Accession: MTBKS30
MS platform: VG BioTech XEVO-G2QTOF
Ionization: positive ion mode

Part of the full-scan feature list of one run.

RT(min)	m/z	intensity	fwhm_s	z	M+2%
3.48	147.117	5.7e2	2	-	-
3.48	356.114	5.0e2	1	-	-
3.48	400.220	4.6e2	1	-	-
3.48	535.145	4.2e2	2	-	-
3.48	400.214	5.3e2	2	1	-
3.48	393.056	4.2e2	2	-	-
3.48	128.950	3.4e2	6	-	-
3.48	161.133	1.0e3	2	-	-
3.48	595.170	9.7e2	2	-	-
3.48	135.117	7.9e2	3	-	-
3.48	325.069	6.3e2	1	-	-
3.48	95.085	4.7e2	2	-	-
3.48	191.145	4.2e2	2	-	-
3.48	707.191	4.9e2	0	-	-
3.48	391.041	3.7e2	2	-	-
3.49	209.152	7.7e2	3	-	-
3.49	421.149	6.2e2	3	-	-
3.49	179.141	4.5e2	2	-	-
3.49	432.262	4.0e2	2	-	-
3.49	158.004	3.6e2	3	-	-
3.49	421.155	5.7e2	1	-	-
3.49	517.136	3.7e2	1	-	-
3.49	119.086	3.5e2	1	-	-
3.49	113.058	4.1e2	2	-	-
3.50	226.140	4.0e2	1	-	-
3.50	325.073	4.4e2	1	-	-
3.50	707.176	3.6e2	2	-	-
3.50	226.144	4.2e2	1	-	-
3.50	400.222	4.1e2	2	-	-
3.51	353.091	4.1e2	1	-	-
3.51	393.063	3.9e2	2	-	-
3.51	321.094	3.7e2	1	-	-
3.52	378.074	3.9e2	1	-	-
3.52	371.150	5.9e2	2	-	-
3.52	165.055	6.8e2	2	-	-
3.52	627.173	4.5e2	1	-	-
3.52	149.048	3.5e2	0	-	-
3.53	627.182	4.9e2	1	-	-
3.54	451.122	6.4e2	3	-	-
3.54	707.188	4.2e2	1	1	-
3.54	707.174	4.0e2	1	-	-
3.54	186.955	3.8e2	2	-	-
3.54	219.103	3.8e2	1	-	-
3.55	709.184	3.8e2	3	-	-
3.55	237.187	8.8e2	3	-	-
3.56	359.168	6.7e2	3	-	-
3.56	709.197	5.0e2	3	-	-
3.56	175.149	5.8e2	3	-	-
3.57	627.167	3.6e2	3	-	-
3.57	337.093	8.3e2	2	-	-
3.57	346.142	3.7e2	1	-	-
3.58	237.189	3.5e2	1	-	-
3.58	169.977	4.4e2	5	-	-
3.59	666.241	3.8e2	0	-	-
3.59	111.020	5.6e2	1	-	-
3.60	207.136	4.2e2	2	-	-
3.60	337.090	4.0e2	1	-	-
3.60	353.090	4.2e2	1	-	-
3.60	130.966	6.2e2	3	-	-
3.60	401.163	5.4e2	2	-	-
3.60	169.974	4.8e2	1	-	-
3.60	401.156	6.0e2	1	1	-
3.61	345.130	9.1e2	1	-	-
3.61	182.985	3.6e2	3	-	-
3.61	665.246	9.1e2	2	-	-
3.61	141.959	3.6e2	1	-	-
3.61	666.230	3.7e2	1	-	-
3.61	803.210	3.5e2	1	-	-
3.61	177.052	3.8e2	1	-	-
3.61	171.994	3.8e2	1	-	-
3.62	345.134	1.0e3	1	-	-
3.63	169.976	4.6e2	5	-	-
3.64	345.132	4.5e2	1	-	-
3.64	158.004	4.0e2	3	-	-
3.67	391.080	8.2e2	3	-	-
3.67	373.070	4.2e2	3	-	-
3.67	494.593	3.6e2	2	-	-
3.67	449.108	7.7e2	2	-	-
3.67	443.299	4.8e2	2	1	-
3.67	493.580	4.8e2	3	-	-
3.68	210.149	6.3e2	3	-	-
3.68	465.098	8.8e2	1	-	-
3.68	625.150	7.7e2	1	-	-
3.68	636.242	5.6e2	3	-	-
3.69	666.214	4.3e2	3	-	-
3.69	625.161	6.4e2	3	1	24
3.69	207.136	3.9e2	3	-	-
3.69	493.588	6.2e2	1	-	-
3.69	219.150	4.8e2	1	-	-
3.69	207.139	4.3e2	1	-	-
3.70	936.237	4.2e2	1	-	-
3.70	625.168	3.6e2	1	-	-
3.70	186.954	4.6e2	5	-	-
3.70	391.086	3.6e2	1	-	-
3.71	178.057	5.0e2	3	-	-
3.71	207.137	4.3e2	1	-	-
3.72	128.106	7.0e2	3	-	-
3.72	549.169	3.5e2	1	-	-
3.72	519.196	3.6e2	1	-	-
3.72	355.101	7.4e2	4	1	-
3.73	373.070	7.1e2	1	-	-
3.73	465.096	4.7e2	1	1	-
3.73	373.076	3.9e2	1	-	-
3.74	391.077	8.4e2	3	-	-
3.74	373.064	4.9e2	1	-	-
3.74	612.161	7.0e2	1	-	-
3.74	611.174	9.7e2	1	-	-
3.74	243.174	3.9e2	1	-	-
3.75	705.231	5.4e2	1	-	-
3.75	630.211	4.4e2	1	-	-
3.76	465.102	4.8e2	3	-	-
3.76	412.214	1.0e3	1	-	-
3.76	612.156	4.2e2	1	-	-
3.76	705.246	3.6e2	3	-	-
3.76	186.956	3.6e2	4	-	-
3.76	919.253	7.2e2	3	-	-
3.76	391.084	5.7e2	1	-	-
3.76	935.249	5.6e2	1	1	-
3.77	145.050	3.7e2	1	-	-
3.77	417.158	3.6e2	1	-	-
3.77	417.173	3.7e2	1	-	-
3.77	448.103	6.0e2	1	-	-
3.77	440.246	5.0e2	1	-	-
3.77	413.220	3.7e2	1	-	-
3.78	365.134	3.7e2	2	-	-
3.78	295.105	4.4e2	1	-	-
3.78	207.137	4.4e2	3	-	-
3.78	611.151	3.9e2	1	-	-
3.78	137.096	4.3e2	2	-	-
3.79	549.170	4.2e2	3	-	-
3.80	917.277	8.6e2	1	-	-
3.80	340.106	5.8e2	3	-	-
3.80	325.064	3.8e2	1	-	-
3.80	164.071	3.7e2	2	-	-
3.80	934.236	5.8e2	1	-	-
3.81	359.160	3.7e2	1	-	-
3.81	934.246	6.7e2	3	-	-
3.81	340.113	4.9e2	1	-	-
3.82	517.135	6.7e2	5	-	-
3.82	650.235	7.8e2	0	-	-
3.82	918.267	4.1e2	1	-	-
3.82	325.068	3.7e2	1	-	-
3.82	934.261	7.1e2	1	-	-
3.82	918.233	4.2e2	2	-	-
3.82	377.136	3.9e2	3	-	-
3.83	359.171	6.0e2	2	-	-
3.83	517.125	5.3e2	1	-	-
3.83	325.073	5.6e2	2	-	-
3.83	517.141	7.8e2	1	1	-
3.83	377.069	6.1e2	1	-	-
3.83	651.232	5.2e2	1	-	-
3.83	186.958	4.2e2	1	-	-
3.84	986.302	5.3e2	1	-	-
3.84	130.970	5.2e2	1	-	-
3.84	209.154	5.0e2	3	-	-
3.84	933.240	8.8e2	1	-	-
3.84	651.224	5.2e2	2	-	-
3.84	837.301	4.3e2	1	-	-
3.85	917.265	7.4e2	1	-	-
3.85	283.060	5.7e2	1	1	-
3.85	836.289	6.0e2	2	-	-
3.85	111.022	5.5e2	0	-	-
3.85	284.129	4.2e2	2	-	-
3.85	186.956	4.3e2	2	-	-
3.85	517.135	9.9e2	3	-	-
3.85	916.267	9.9e2	1	-	-
3.86	325.071	8.4e2	2	-	-
3.86	209.149	3.8e2	1	-	-
3.86	158.002	3.7e2	6	-	-
3.86	533.202	3.7e2	0	-	-
3.86	325.077	4.8e2	1	-	-
3.86	283.065	5.9e2	1	-	-
3.86	607.147	5.6e2	2	-	-
3.86	387.197	4.2e2	1	-	-
3.86	130.966	5.8e2	6	-	-
3.86	365.135	3.7e2	1	-	-
3.87	607.158	4.3e2	3	-	-
3.87	630.208	3.6e2	4	-	-
3.87	225.170	8.8e2	1	-	-
3.87	387.203	4.2e2	1	-	-
3.87	834.272	4.2e2	1	-	-
3.88	355.104	6.1e2	3	-	-
3.88	535.134	3.7e2	1	-	-
3.88	169.976	3.9e2	2	-	-
3.88	933.269	3.7e2	1	-	-
3.89	651.220	9.5e2	3	-	-
3.89	632.215	8.1e2	2	-	-
3.89	777.249	9.9e2	2	1	-
3.89	933.240	4.4e2	3	-	-
3.89	581.195	3.4e2	1	-	-
3.89	630.197	4.3e2	2	-	-
3.89	1034.402	3.7e2	1	-	-
3.89	633.220	3.7e2	1	-	-
3.89	207.138	9.7e2	6	-	-
3.90	777.276	5.4e2	1	-	-
3.91	535.145	9.6e2	3	-	-
3.91	916.237	4.9e2	1	-	-
3.91	449.109	4.8e2	1	-	-
3.91	128.950	5.0e2	1	-	-
3.91	483.208	3.5e2	1	-	-
